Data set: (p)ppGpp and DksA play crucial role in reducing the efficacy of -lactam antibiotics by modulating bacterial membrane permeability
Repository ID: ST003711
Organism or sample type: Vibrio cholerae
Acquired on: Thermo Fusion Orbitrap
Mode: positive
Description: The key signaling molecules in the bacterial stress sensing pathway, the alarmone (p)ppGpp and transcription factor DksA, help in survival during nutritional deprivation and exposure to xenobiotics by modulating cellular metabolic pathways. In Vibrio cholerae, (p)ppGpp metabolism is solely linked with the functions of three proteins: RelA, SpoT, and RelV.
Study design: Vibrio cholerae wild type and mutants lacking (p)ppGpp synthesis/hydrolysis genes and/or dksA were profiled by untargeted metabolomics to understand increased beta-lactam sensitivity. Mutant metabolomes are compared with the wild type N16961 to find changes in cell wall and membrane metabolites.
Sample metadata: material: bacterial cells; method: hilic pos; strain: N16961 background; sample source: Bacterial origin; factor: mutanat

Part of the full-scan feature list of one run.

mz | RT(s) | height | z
214.2529 | 82 | 2.9e4 | -
328.3213 | 82 | 2.8e4 | -
348.2746 | 82 | 2.7e4 | -
376.3424 | 82 | 2.6e4 | -
256.2637 | 82 | 2.6e4 | -
428.2768 | 82 | 2.0e4 | -
300.2018 | 84 | 4.9e4 | -
514.2307 | 84 | 4.8e4 | -
512.2150 | 84 | 3.8e4 | -
321.1311 | 84 | 3.7e4 | -
232.2270 | 84 | 1.9e4 | -
181.0285 | 86 | 8.0e4 | -
239.1489 | 86 | 4.7e4 | -
277.1047 | 86 | 4.3e4 | -
165.0509 | 86 | 3.4e4 | -
186.2217 | 86 | 2.4e4 | -
194.1175 | 86 | 1.6e4 | -
453.3436 | 86 | 1.5e4 | -
195.1227 | 87 | 4.9e4 | -
233.0786 | 87 | 4.3e4 | -
122.9246 | 87 | 2.5e4 | -
316.2232 | 87 | 2.2e4 | -
158.0125 | 87 | 2.1e4 | -
227.1754 | 87 | 1.8e4 | -
340.2595 | 87 | 1.6e4 | -
721.5064 | 87 | 9.7e3 | -
169.0972 | 87 | 9.5e3 | -
196.9524 | 87 | 9.2e3 | -
199.1693 | 87 | 6.5e3 | -
632.4207 | 87 | 6.2e3 | -
736.5124 | 87 | 6.0e3 | -
234.9172 | 89 | 4.5e4 | -
313.2139 | 89 | 3.2e4 | 1
138.9383 | 89 | 3.1e4 | -
218.9433 | 89 | 2.5e4 | -
299.1983 | 89 | 2.2e4 | -
322.7140 | 89 | 2.0e4 | -
414.6180 | 89 | 1.6e4 | -
138.0914 | 89 | 1.6e4 | -
378.6752 | 89 | 1.5e4 | -
330.2388 | 89 | 1.4e4 | -
417.2180 | 89 | 1.2e4 | -
482.5585 | 89 | 1.1e4 | -
220.9016 | 89 | 9.9e3 | -
158.8432 | 89 | 9.7e3 | -
764.5435 | 89 | 9.6e3 | -
421.6684 | 89 | 9.3e3 | -
94.9297 | 89 | 8.8e3 | -
156.8452 | 89 | 8.4e3 | -
474.5738 | 89 | 7.9e3 | -
172.8514 | 89 | 5.9e3 | -
104.9924 | 89 | 5.4e3 | -
336.6907 | 91 | 6.3e4 | -
338.6880 | 91 | 4.3e4 | -
136.0618 | 91 | 3.4e4 | -
468.5818 | 91 | 2.7e4 | -
486.5530 | 91 | 2.7e4 | -
544.5116 | 91 | 1.9e4 | -
134.0813 | 91 | 1.8e4 | -
472.5763 | 91 | 1.6e4 | -
738.5281 | 91 | 1.6e4 | -
488.5506 | 91 | 1.6e4 | -
618.4445 | 91 | 1.4e4 | -
213.8473 | 91 | 1.4e4 | -
546.5091 | 91 | 1.3e4 | -
562.4832 | 91 | 1.2e4 | -
398.6439 | 91 | 1.2e4 | -
289.1413 | 91 | 1.1e4 | -
299.0944 | 91 | 1.0e4 | -
616.4474 | 91 | 9.6e3 | -
164.9351 | 91 | 8.9e3 | -
170.8544 | 91 | 8.8e3 | -
620.4413 | 91 | 7.9e3 | -
548.5064 | 91 | 7.8e3 | -
359.9835 | 91 | 7.7e3 | -
100.1122 | 91 | 7.5e3 | -
604.4678 | 91 | 7.4e3 | -
365.7073 | 91 | 7.4e3 | -
692.3768 | 91 | 7.4e3 | -
636.4155 | 91 | 7.0e3 | -
124.0524 | 91 | 6.6e3 | -
89.0598 | 91 | 6.5e3 | -
694.3742 | 91 | 6.4e3 | -
540.5175 | 91 | 6.3e3 | -
199.0012 | 91 | 6.1e3 | -
334.3034 | 91 | 6.0e3 | -
187.1264 | 91 | 5.9e3 | -
357.2402 | 91 | 5.9e3 | -
255.2432 | 91 | 5.3e3 | -
202.2165 | 93 | 3.6e4 | -
189.0524 | 93 | 2.6e4 | -
408.6260 | 93 | 2.0e4 | -
537.2596 | 93 | 1.5e4 | 1
466.5844 | 93 | 1.5e4 | -
452.6078 | 93 | 1.3e4 | -
347.7358 | 93 | 1.3e4 | -
446.2385 | 93 | 1.2e4 | -
236.9153 | 93 | 1.1e4 | -
248.7814 | 93 | 1.0e4 | -
380.6725 | 93 | 9.1e3 | -
271.8060 | 93 | 8.1e3 | -
71.0857 | 93 | 7.3e3 | -
116.0529 | 93 | 6.8e3 | -
530.5353 | 93 | 6.8e3 | -
315.2530 | 93 | 6.7e3 | -
247.2268 | 93 | 6.7e3 | -
376.6782 | 93 | 6.2e3 | -
133.0860 | 93 | 6.2e3 | -
906.3872 | 93 | 6.1e3 | -
445.1202 | 93 | 6.0e3 | -
708.3507 | 93 | 5.5e3 | -
262.7580 | 95 | 6.0e4 | -
334.6934 | 95 | 4.2e4 | -
396.6466 | 95 | 2.5e4 | -
116.8910 | 95 | 1.8e4 | -
392.6519 | 95 | 1.7e4 | -
363.7097 | 95 | 1.5e4 | -
542.5143 | 95 | 1.4e4 | -
361.7124 | 95 | 1.4e4 | -
610.1846 | 95 | 1.3e4 | -
558.4886 | 95 | 1.2e4 | -
528.5375 | 95 | 8.4e3 | -
345.7385 | 95 | 8.0e3 | -
98.9189 | 95 | 7.9e3 | -
117.1023 | 95 | 7.8e3 | -
276.2535 | 95 | 7.7e3 | -
413.2170 | 95 | 6.9e3 | -
266.7531 | 95 | 6.6e3 | -
513.5723 | 95 | 6.1e3 | -
168.1230 | 95 | 5.8e3 | -
924.3582 | 95 | 5.6e3 | -
178.1226 | 95 | 5.3e3 | -
260.7609 | 96 | 6.0e4 | -
320.7167 | 96 | 3.8e4 | -
410.6233 | 96 | 3.7e4 | -
394.6493 | 96 | 3.0e4 | -
412.6206 | 96 | 3.0e4 | -
244.7869 | 96 | 2.7e4 | -
246.7840 | 96 | 2.7e4 | -
470.5792 | 96 | 2.6e4 | -
484.5558 | 96 | 2.3e4 | -
130.1591 | 96 | 2.2e4 | -
297.1326 | 96 | 2.1e4 | -
139.9147 | 96 | 2.1e4 | -
151.0965 | 96 | 1.9e4 | -
287.7798 | 96 | 1.8e4 | -
271.1306 | 96 | 1.8e4 | -
289.7771 | 96 | 1.5e4 | -
340.6854 | 96 | 1.4e4 | -
120.9663 | 96 | 1.3e4 | -
437.1937 | 96 | 1.2e4 | -
454.6049 | 96 | 1.2e4 | -
681.4837 | 96 | 1.0e4 | -
261.0735 | 96 | 9.5e3 | -
435.6452 | 96 | 9.3e3 | -
495.6010 | 96 | 8.8e3 | -
439.6397 | 96 | 8.6e3 | -
739.5315 | 96 | 8.1e3 | -
320.2878 | 96 | 7.8e3 | -
456.6025 | 96 | 7.1e3 | -
569.5337 | 96 | 7.0e3 | -
324.7114 | 96 | 6.8e3 | -
511.5749 | 96 | 6.5e3 | -
284.8053 | 96 | 6.3e3 | -
114.8939 | 98 | 4.9e4 | -
484.2542 | 98 | 3.6e4 | 1
186.8283 | 98 | 3.2e4 | -
264.7554 | 98 | 2.8e4 | -
318.7196 | 98 | 2.6e4 | -
96.9219 | 98 | 1.8e4 | -
188.8252 | 98 | 1.6e4 | -
69.0449 | 98 | 1.4e4 | -
868.3750 | 98 | 1.3e4 | -
903.4284 | 98 | 8.4e3 | -
304.7427 | 98 | 8.1e3 | -
354.2258 | 98 | 7.5e3 | -
505.1836 | 98 | 7.4e3 | -
116.0707 | 98 | 7.4e3 | -
885.4575 | 98 | 7.0e3 | -
302.7456 | 98 | 6.3e3 | -
309.2466 | 98 | 5.9e3 | -
929.3137 | 98 | 5.8e3 | -
75.0999 | 98 | 5.8e3 | -
905.4260 | 98 | 5.4e3 | -
293.1748 | 98 | 5.2e3 | -
192.1594 | 100 | 4.5e4 | 1
817.7138 | 100 | 3.0e4 | -
819.7109 | 100 | 2.8e4 | -
838.6433 | 100 | 2.8e4 | -
840.6404 | 100 | 2.5e4 | -
859.5727 | 100 | 2.0e4 | -
836.6459 | 100 | 2.0e4 | -
842.6375 | 100 | 2.0e4 | -
821.7079 | 100 | 1.8e4 | -
822.6692 | 100 | 1.8e4 | -
861.5700 | 100 | 1.7e4 | -
824.6660 | 100 | 1.6e4 | -
297.0583 | 100 | 1.6e4 | -
880.5023 | 100 | 1.5e4 | -
857.5754 | 100 | 1.5e4 | -
